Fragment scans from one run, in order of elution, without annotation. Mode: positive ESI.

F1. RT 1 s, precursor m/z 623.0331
- dominant, > 60 %: 540.0052; 623.0328
- major, 25–60 %: 477.9883; 558.0178
- minor, 5–25 %: 475.9930; 393.9688; 455.9905; 413.9765; 415.9710; 331.9510; 541.0090; 351.9612; 289.9423; 457.9863
- trace, ≤ 5 %: 290.9258; 329.9568; 395.9668; 478.9893; 373.9622; 349.9651; 287.9455; 291.9366

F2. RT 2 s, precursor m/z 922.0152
- dominant, > 60 %: 922.0148
- minor, 5–25 %: 644.0074
- trace, ≤ 5 %: 828.1029; 790.9980; 341.9258

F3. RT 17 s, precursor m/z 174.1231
- dominant, > 60 %: 174.1206
- minor, 5–25 %: 125.0748; 111.0597; 117.0540; 128.0872; 133.0759

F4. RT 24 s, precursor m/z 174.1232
- dominant, > 60 %: 174.1224
- minor, 5–25 %: 130.0624; 146.0620; 97.0743
- trace, ≤ 5 %: 104.0677; 111.0548; 103.0572; 101.0990; 125.0671; 128.1044; 131.0435; 147.0396

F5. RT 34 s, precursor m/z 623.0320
- dominant, > 60 %: 540.0059; 623.0307
- major, 25–60 %: 477.9923; 558.0159; 393.9707
- minor, 5–25 %: 475.9958; 455.9852; 415.9713; 541.0115; 413.9730; 351.9535; 331.9503; 373.9648; 290.9247; 333.9474
- trace, ≤ 5 %: 329.9549; 457.9817; 353.9547; 289.9462; 395.9667; 291.9404; 287.9431

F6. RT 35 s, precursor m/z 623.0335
- dominant, > 60 %: 540.0043; 623.0324
- major, 25–60 %: 477.9905; 558.0131
- minor, 5–25 %: 475.9937; 393.9701; 455.9885; 413.9728; 415.9691; 331.9505; 541.0139; 351.9601; 289.9474; 353.9492; 457.9836; 478.9822
- trace, ≤ 5 %: 287.9461; 269.9348; 290.9239; 373.9698; 349.9653; 395.9738

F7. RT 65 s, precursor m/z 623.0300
- dominant, > 60 %: 540.0063; 623.0317
- major, 25–60 %: 477.9898; 558.0160
- minor, 5–25 %: 455.9865; 475.9935; 393.9687; 413.9813; 415.9724; 541.0120; 351.9593; 331.9503; 289.9446; 457.9859; 287.9457; 353.9559; 125.9906; 478.9837; 291.9378; 373.9663
- trace, ≤ 5 %: 329.9577; 559.0117

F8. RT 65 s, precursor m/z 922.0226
- dominant, > 60 %: 922.0094
- minor, 5–25 %: 301.1374; 789.9763; 503.0464; 677.9932; 319.0079; 569.7801

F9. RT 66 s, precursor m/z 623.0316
- dominant, > 60 %: 540.0037; 623.0321
- major, 25–60 %: 477.9882; 558.0168; 475.9892
- minor, 5–25 %: 393.9705; 455.9827; 413.9760; 415.9730; 541.0079; 331.9543; 351.9586; 457.9838; 289.9437; 353.9549; 269.9378; 559.0148
- trace, ≤ 5 %: 478.9858; 290.9296; 395.9675; 287.9457; 329.9546

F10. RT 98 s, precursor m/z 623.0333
- dominant, > 60 %: 540.0062; 623.0320
- major, 25–60 %: 477.9890; 558.0140
- minor, 5–25 %: 475.9924; 393.9682; 455.9861; 415.9722; 413.9781; 541.0079; 331.9524; 351.9598; 457.9795; 289.9411; 333.9543
- trace, ≤ 5 %: 287.9471; 353.9589; 478.9817; 559.0159; 395.9597; 245.9398; 311.9484

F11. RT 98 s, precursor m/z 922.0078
- dominant, > 60 %: 922.0094
- minor, 5–25 %: 297.1120; 678.9855
- trace, ≤ 5 %: 791.0226

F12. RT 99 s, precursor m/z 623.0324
- dominant, > 60 %: 540.0057; 623.0314
- major, 25–60 %: 477.9911; 558.0179; 393.9695
- minor, 5–25 %: 475.9949; 455.9868; 415.9730; 413.9767; 541.0051; 331.9553; 351.9557; 457.9831; 289.9427; 478.9888
- trace, ≤ 5 %: 269.9359; 559.0172; 287.9444; 290.9225; 204.9738; 373.9613; 602.0236

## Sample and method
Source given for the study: animalia
Acquired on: maXis
Preparation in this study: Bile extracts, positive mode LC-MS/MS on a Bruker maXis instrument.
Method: positive mode LC-MS/MS, maXis
Material: bile
Dataset: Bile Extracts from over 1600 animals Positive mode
